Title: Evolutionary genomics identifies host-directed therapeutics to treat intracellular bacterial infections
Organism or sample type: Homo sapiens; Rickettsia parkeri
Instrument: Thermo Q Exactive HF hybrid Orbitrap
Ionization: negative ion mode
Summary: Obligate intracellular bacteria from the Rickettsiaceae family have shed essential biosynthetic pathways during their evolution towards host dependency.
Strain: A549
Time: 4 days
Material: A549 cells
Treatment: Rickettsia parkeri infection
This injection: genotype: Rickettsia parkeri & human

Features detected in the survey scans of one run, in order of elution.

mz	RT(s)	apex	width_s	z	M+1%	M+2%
91.0051	226	1.5e5	4	-	-	-
193.0869	226	9.2e4	17	-	-	-
128.9969	226	1.2e5	11	-	-	-
259.9625	226	9.6e4	10	-	-	-
308.9980	226	2.0e5	51	-	-	-
267.0211	227	4.3e5	14	-	-	-
89.0399	227	1.3e6	6	-	-	-
371.0531	227	1.5e5	8	-	-	-
166.8331	228	1.1e5	26	-	-	-
349.0711	228	2.3e5	8	-	-	-
176.9749	228	1.8e5	19	-	-	-
288.9654	229	4.7e5	12	-	-	-
258.0313	229	1.9e5	11	-	-	-
355.0200	229	1.4e5	42	-	-	-
138.0195	229	1.1e5	6	-	-	-
187.8609	229	5.6e5	40	-	-	-
241.8842	229	4.2e5	12	-	-	-
201.9969	229	3.4e5	17	-	-	-
193.8155	229	2.9e5	48	-	-	-
91.0189	229	2.2e5	5	-	-	-
190.9935	229	1.0e5	8	-	-	-
91.0003	229	9.6e4	9	-	-	-
100.0040	229	9.2e4	23	-	-	-
242.8920	229	2.3e5	14	-	-	-
88.0041	229	9.4e4	25	-	-	-
235.0457	230	2.0e5	9	-	-	-
116.6632	230	9.6e4	8	-	-	-
206.9152	231	7.6e5	17	-	-	-
281.8549	231	6.9e5	12	-	-	-
259.0011	231	2.5e5	119	-	-	-
257.9474	231	2.5e5	14	-	-	-
243.8811	231	2.3e5	13	-	-	-
231.0122	231	2.1e5	14	-	-	-
273.0166	231	1.7e5	25	-	-	-
244.8889	231	1.3e5	13	-	-	-
310.9472	231	1.2e5	12	-	-	-
233.9347	231	9.3e4	6	-	-	-
261.8926	231	9.1e4	2	-	-	-
174.9779	231	5.7e5	19	-	-	-
216.9442	231	5.6e5	15	-	-	-
273.0022	231	3.0e5	14	-	-	-
275.8654	231	1.5e5	11	-	-	-
387.0263	231	1.0e5	20	-	-	-
218.9884	231	9.8e4	2	-	-	-
336.9929	231	9.3e4	18	-	-	-
89.0399	231	1.1e6	4	-	-	-
201.8020	231	4.7e5	48	-	-	-
91.0198	231	2.5e5	9	-	-	-
113.0079	231	1.0e5	7	-	-	-
119.0319	231	9.7e4	13	-	-	-
287.9574	232	1.1e5	9	-	-	-
307.0021	232	9.1e4	5	-	-	-
373.0104	232	1.7e5	15	-	-	-
122.0246	233	3.8e5	14	-	-	-
259.8161	233	3.1e5	29	-	-	-
185.0067	233	2.5e5	17	-	-	-
208.9120	233	2.2e5	15	-	-	-
91.0057	233	1.7e5	4	-	-	-
271.9630	233	1.0e5	9	-	-	-
189.0768	233	1.0e5	13	-	-	-
117.0432	234	1.2e6	4	1	4	-
117.3767	234	9.3e4	4	-	-	-
176.0386	234	9.0e5	17	-	-	-
89.0404	234	7.2e5	5	-	-	-
194.9886	234	2.6e5	44	-	-	-
198.8083	234	1.3e5	28	-	-	-
279.0091	235	1.0e5	17	-	-	-
145.9235	235	1.0e5	39	-	-	-
323.0137	235	1.6e5	22	-	-	-
314.9870	235	9.3e4	18	-	-	-
257.8192	236	8.4e5	29	-	-	-
117.0411	236	7.3e5	2	-	-	-
90.9882	236	2.4e5	7	-	-	-
127.0010	236	1.3e5	5	-	-	-
183.0662	236	1.0e5	47	-	-	-
255.8222	236	9.1e5	32	-	-	-
117.0154	238	3.7e5	8	-	-	-
100.9336	239	7.5e5	109	-	-	-
116.9954	239	8.8e5	3	-	-	-
127.0011	239	1.3e5	12	-	-	-
112.9634	239	9.5e4	15	-	-	-
61.9883	240	1.3e6	7	-	-	-
182.9883	240	9.6e4	43	-	-	-
117.0436	240	6.5e5	5	-	-	-
78.9189	240	1.1e6	3	-	-	-
115.9207	241	1.1e6	100	-	-	-
171.9469	241	4.0e5	36	-	-	-
323.8080	241	2.2e5	9	-	-	-
176.8173	241	1.5e5	22	-	-	-
146.9873	241	9.8e4	10	-	-	-
73.0295	241	7.0e5	4	-	-	-
90.9874	241	2.3e5	3	-	-	-
321.8103	241	1.3e5	10	-	-	-
144.9234	242	6.6e5	105	-	-	-
89.0206	242	2.2e5	2	-	-	-
220.9254	242	1.8e5	9	-	-	-
198.9434	242	1.6e5	7	-	-	-
116.9972	243	3.4e5	2	-	-	-
196.9455	243	1.4e5	9	-	-	-
146.9830	243	1.0e5	19	-	-	-
101.9337	243	1.0e5	46	-	-	-
91.0194	244	2.3e5	6	-	-	-
218.9274	244	1.7e5	10	-	-	-
243.7552	246	1.1e6	25	-	-	-
239.7605	246	1.0e6	26	-	-	-
245.7524	246	3.2e5	27	-	-	-
138.8753	246	1.5e5	23	-	-	-
197.0568	247	6.8e5	12	1	10	-
153.0668	247	2.4e5	12	-	-	-
310.9708	247	3.9e5	10	1	11	100
89.0397	248	3.7e5	5	-	-	-
68.9957	248	3.4e5	73	-	-	-
136.8774	251	1.5e5	24	-	-	-
163.8965	251	1.2e5	30	-	-	-
257.8387	251	1.2e5	25	-	-	-
235.9260	251	2.7e5	70	-	-	-
357.0618	251	2.3e5	16	-	-	-
89.0082	252	2.4e5	6	-	-	-
89.0404	253	2.9e5	4	-	-	-
259.8364	253	1.6e5	27	-	-	-
89.0276	253	1.1e5	6	-	-	-
89.0096	253	2.7e5	2	-	-	-
89.0267	254	3.1e5	4	-	-	-
165.8944	254	1.3e5	29	-	-	-
89.0397	254	2.9e5	2	-	-	-
61.9883	254	1.2e6	5	-	-	-
204.7914	255	8.0e5	32	-	-	-
206.7891	257	1.2e6	32	-	-	-
208.7863	257	5.8e5	32	-	-	-
303.7665	257	2.5e5	30	-	-	-
210.7835	257	9.4e4	30	-	-	-
233.8083	260	2.7e5	22	-	-	-
140.9861	260	2.4e5	49	-	-	-
103.0037	261	4.2e5	23	-	-	-
89.0096	261	1.8e5	2	-	-	-
301.7693	261	5.4e5	30	-	-	-
299.7717	261	3.5e5	30	-	-	-
231.8105	261	2.0e5	22	-	-	-
90.9874	262	2.2e5	5	-	-	-
275.7600	263	1.1e5	11	-	-	-
162.8406	263	1.9e5	2	-	-	-
80.9034	263	1.5e5	8	-	-	-
146.9062	263	9.5e4	12	-	-	-
391.6667	264	1.9e5	6	-	-	-
265.8523	264	1.3e5	11	-	-	-
252.7366	264	1.1e6	15	1	3	19
248.7410	264	7.3e5	15	1	3	-
345.7191	264	4.7e5	9	-	-	-
184.8228	264	2.8e5	23	-	-	-
218.8961	264	1.8e5	9	-	-	-
335.6505	264	1.1e5	7	-	-	-
331.6553	265	1.3e6	9	-	-	-
329.6575	265	1.2e6	8	-	-	-
375.6050	265	8.8e5	6	-	-	-
283.7101	265	6.5e5	21	-	-	-
333.6530	265	6.2e5	8	-	-	-
373.6071	265	6.1e5	6	-	-	-
377.6029	265	5.8e5	6	-	-	-
182.8249	265	5.6e5	22	-	-	-
298.6844	265	5.4e5	6	1	5	-
292.6908	265	5.2e5	7	1	7	-
289.7027	265	4.5e5	24	-	-	-
327.6597	265	4.1e5	7	-	-	-
347.7167	265	3.4e5	9	-	-	-
124.9243	265	3.4e5	9	-	-	-
180.8269	265	2.6e5	23	-	-	-
343.7213	265	2.4e5	9	-	-	-
389.6688	265	1.9e5	7	-	-	-
224.8491	265	1.8e5	12	-	-	-
205.9008	265	1.8e5	7	-	-	-
371.6093	265	1.5e5	6	-	-	-
279.7559	265	1.4e5	9	-	-	-
267.8504	265	1.4e5	13	-	-	-
175.8715	265	1.3e5	5	-	-	-
379.6008	265	1.3e5	6	-	-	-
179.8673	265	1.2e5	6	-	-	-
251.7869	265	9.2e4	11	-	-	-
198.7989	265	9.1e4	13	-	-	-
177.8695	265	2.1e5	7	-	-	-
226.8471	265	1.7e5	11	-	-	-
126.9222	265	3.9e5	9	-	-	-
158.8449	265	2.4e5	7	-	-	-
222.7648	266	5.8e5	15	-	-	-
224.7628	266	4.2e5	16	-	-	-
233.9320	266	2.8e5	7	-	-	-
220.7668	266	2.5e5	13	-	-	-
213.9734	266	1.0e5	7	-	-	-
277.7580	266	2.1e5	12	-	-	-
226.7610	266	1.2e5	11	-	-	-
61.9883	268	1.2e6	4	-	-	-
135.0106	268	2.3e5	43	-	-	-
804.5770	270	1.4e5	7	1	40	-
180.8129	271	1.4e5	9	-	-	-
178.8152	271	2.7e5	8	-	-	-
176.8173	271	1.8e5	9	-	-	-
776.5459	271	1.4e5	8	-	-	-
89.0096	271	1.2e5	6	-	-	-
89.0395	272	1.2e5	9	-	-	-
353.0491	273	2.6e5	6	-	-	-
130.0332	275	1.7e5	12	-	-	-
